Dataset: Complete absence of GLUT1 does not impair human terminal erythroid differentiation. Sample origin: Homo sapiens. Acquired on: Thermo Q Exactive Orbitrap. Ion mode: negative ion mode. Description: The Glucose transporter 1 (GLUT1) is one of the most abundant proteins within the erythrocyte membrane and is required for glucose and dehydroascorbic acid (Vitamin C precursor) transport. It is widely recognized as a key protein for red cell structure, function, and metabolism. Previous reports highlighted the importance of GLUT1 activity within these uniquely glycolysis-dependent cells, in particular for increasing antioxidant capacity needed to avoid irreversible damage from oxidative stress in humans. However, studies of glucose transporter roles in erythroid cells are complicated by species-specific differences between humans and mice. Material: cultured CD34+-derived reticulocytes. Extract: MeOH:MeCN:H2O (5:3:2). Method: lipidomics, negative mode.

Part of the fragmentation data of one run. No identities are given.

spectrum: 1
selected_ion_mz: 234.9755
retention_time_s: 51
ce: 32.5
Mz: [59.0123,207.9516,148.9380]
intensity: [100,6,4]

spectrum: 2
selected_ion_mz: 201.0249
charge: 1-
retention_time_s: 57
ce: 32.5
Mz: [59.0123,201.0248,157.0343]
intensity: [100,15,7]

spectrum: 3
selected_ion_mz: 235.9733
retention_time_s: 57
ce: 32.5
Mz: [59.0124,191.9829]
intensity: [100,7]

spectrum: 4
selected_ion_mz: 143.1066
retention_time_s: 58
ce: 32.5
Mz: [143.1065,85.0029,59.0123,61.0166,115.9194,99.0799,125.0592,100.9322,92.0983,83.0489,71.0487,136.9316]
intensity: [100,37,13,11,7,6,3,2,2,2,2,2]

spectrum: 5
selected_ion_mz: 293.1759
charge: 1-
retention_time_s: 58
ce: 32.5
Mz: [221.1541,236.1051,220.1465,193.1593,71.0124,249.1850,293.1760,192.1154,136.0884]
intensity: [100,92,47,20,9,8,8,7,4]

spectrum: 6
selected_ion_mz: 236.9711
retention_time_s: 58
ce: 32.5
Mz: [59.0123,79.9558,106.9793,60.0157,209.9472]
intensity: [100,61,9,6,4]

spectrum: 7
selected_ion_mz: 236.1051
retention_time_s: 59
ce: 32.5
Mz: [59.0123,236.1049,192.1147,191.9836]
intensity: [100,22,11,7]

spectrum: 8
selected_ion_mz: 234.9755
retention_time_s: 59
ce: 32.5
Mz: [59.0124,207.9516]
intensity: [100,6]

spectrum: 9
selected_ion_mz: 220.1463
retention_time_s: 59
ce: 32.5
Mz: [220.1463,205.1225,183.2167,132.9303,59.9101,96.0424,77.8788,82.9053]
intensity: [100,9,3,3,3,2,2,2]

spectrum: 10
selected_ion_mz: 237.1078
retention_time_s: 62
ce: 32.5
Mz: [79.9558,59.0123,106.9793,80.9637,193.0639,209.9480,207.0798,60.0156]
intensity: [100,88,11,7,5,5,4,4]

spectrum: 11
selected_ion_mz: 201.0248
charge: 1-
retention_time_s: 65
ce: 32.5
Mz: [59.0123,201.0247,157.0346]
intensity: [100,15,9]

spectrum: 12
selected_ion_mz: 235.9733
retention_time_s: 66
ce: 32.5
Mz: [59.0123,191.9831]
intensity: [100,8]

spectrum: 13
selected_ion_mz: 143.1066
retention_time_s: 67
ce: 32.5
Mz: [143.1065,85.0028,59.0123,115.9194,99.0800,61.0165,125.0591,97.0646,71.0487,100.9320,60.0156,69.0208]
intensity: [100,40,10,8,8,7,5,4,3,2,2,2]

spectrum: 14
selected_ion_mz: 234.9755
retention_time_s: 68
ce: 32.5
Mz: [59.0123,207.9516]
intensity: [100,6]

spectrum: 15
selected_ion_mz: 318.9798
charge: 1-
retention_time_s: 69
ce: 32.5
Mz: [168.9883,118.9906,283.1071,86.0295,129.9747,65.9345]
intensity: [100,35,31,27,26,25]

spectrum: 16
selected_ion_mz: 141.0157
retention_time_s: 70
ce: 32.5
Mz: [59.0123]
intensity: [100]

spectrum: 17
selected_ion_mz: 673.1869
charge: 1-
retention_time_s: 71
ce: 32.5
Mz: [601.1659,510.1638,529.1467,557.1720,239.8350,111.8965]
intensity: [100,37,27,17,17,14]

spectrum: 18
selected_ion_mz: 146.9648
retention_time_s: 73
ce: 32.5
Mz: [61.9868]
intensity: [100]

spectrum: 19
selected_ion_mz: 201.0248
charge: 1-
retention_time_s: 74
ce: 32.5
Mz: [59.0124,201.0248,157.0343]
intensity: [100,16,8]

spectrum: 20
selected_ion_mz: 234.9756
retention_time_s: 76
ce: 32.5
Mz: [59.0123,207.9507]
intensity: [100,6]

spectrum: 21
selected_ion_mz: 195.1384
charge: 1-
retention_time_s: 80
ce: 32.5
Mz: [195.1381,145.1042,84.4322,65.6506,55.8849]
intensity: [100,14,13,12,11]

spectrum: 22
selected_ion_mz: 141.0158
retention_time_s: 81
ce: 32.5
Mz: [59.0123]
intensity: [100]

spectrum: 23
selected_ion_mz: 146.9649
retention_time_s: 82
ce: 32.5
Mz: [61.9869]
intensity: [100]

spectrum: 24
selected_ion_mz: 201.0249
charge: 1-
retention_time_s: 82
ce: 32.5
Mz: [59.0123,201.0247,157.0345]
intensity: [100,18,9]

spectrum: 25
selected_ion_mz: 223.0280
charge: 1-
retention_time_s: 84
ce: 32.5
Mz: [223.0278,74.9893,92.9998,166.0625,149.0082,195.1383,206.9962,76.0954,219.0697,59.0124]
intensity: [100,4,3,2,2,2,2,1,1,1]

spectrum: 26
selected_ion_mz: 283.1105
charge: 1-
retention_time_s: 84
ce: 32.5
Mz: [283.1106,223.0276,59.0122,201.0258,92.1003,148.1151,247.8672,87.9285,82.1105]
intensity: [100,10,9,6,6,5,4,4,4]

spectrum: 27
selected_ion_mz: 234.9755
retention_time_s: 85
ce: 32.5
Mz: [59.0123,207.9517]
intensity: [100,6]

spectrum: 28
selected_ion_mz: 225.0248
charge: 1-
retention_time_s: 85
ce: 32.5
Mz: [225.0248,149.0087,74.9891,78.8986]
intensity: [100,3,3,3]

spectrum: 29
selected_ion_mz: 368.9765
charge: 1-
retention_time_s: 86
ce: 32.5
Mz: [168.9883,218.9857,118.9917,366.1653,103.0427,52.0361]
intensity: [100,17,16,14,10,9]

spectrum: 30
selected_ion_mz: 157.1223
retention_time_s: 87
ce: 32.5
Mz: [157.1222,59.0123,113.9250,113.0957,98.9373,81.0444,73.0281]
intensity: [100,33,13,6,4,3,2]

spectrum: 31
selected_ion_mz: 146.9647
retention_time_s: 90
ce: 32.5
Mz: [61.9868]
intensity: [100]

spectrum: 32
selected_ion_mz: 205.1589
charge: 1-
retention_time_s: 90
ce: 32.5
Mz: [205.1590,162.8923,92.0991,153.6442,71.3786,105.1666,144.5429,51.6214,51.8026]
intensity: [100,3,2,1,1,1,1,1,1]

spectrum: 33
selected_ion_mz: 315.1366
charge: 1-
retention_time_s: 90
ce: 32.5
Mz: [315.1371,92.1012,228.7176,149.9352,156.3631,74.3659,52.3770,58.4206,59.2696,54.2754]
intensity: [100,4,4,3,3,3,3,3,3,2]

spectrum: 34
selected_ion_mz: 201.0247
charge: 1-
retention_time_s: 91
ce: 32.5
Mz: [59.0123,201.0248,157.0344,159.0134]
intensity: [100,16,8,4]

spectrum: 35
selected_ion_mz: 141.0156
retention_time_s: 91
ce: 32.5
Mz: [59.0123]
intensity: [100]

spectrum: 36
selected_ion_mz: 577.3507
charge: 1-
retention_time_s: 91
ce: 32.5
Mz: [299.1627,277.1808,59.0123,92.1032]
intensity: [100,26,5,4]

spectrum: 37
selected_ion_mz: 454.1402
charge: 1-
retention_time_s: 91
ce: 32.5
Mz: [394.1174,277.1806,59.0124,175.9520,92.0991,151.9516,406.7787,281.9750,75.9579,60.0480]
intensity: [100,71,70,42,35,32,21,18,17,17]

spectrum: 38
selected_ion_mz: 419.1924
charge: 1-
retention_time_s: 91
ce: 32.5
Mz: [159.0141,419.1899,359.1717,277.1810,59.0124,92.1024,214.0607,88.0560,57.9479,55.9090]
intensity: [100,85,76,72,65,49,43,41,29,28]

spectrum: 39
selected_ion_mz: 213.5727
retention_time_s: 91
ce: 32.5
Mz: [187.1629,124.0349,62.9708]
intensity: [100,92,82]

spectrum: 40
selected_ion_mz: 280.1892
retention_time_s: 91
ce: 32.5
Mz: [280.1899,61.0165,59.0124,220.9990,92.0992,197.8492,60.0157,73.9812]
intensity: [100,22,14,8,8,8,8,7]
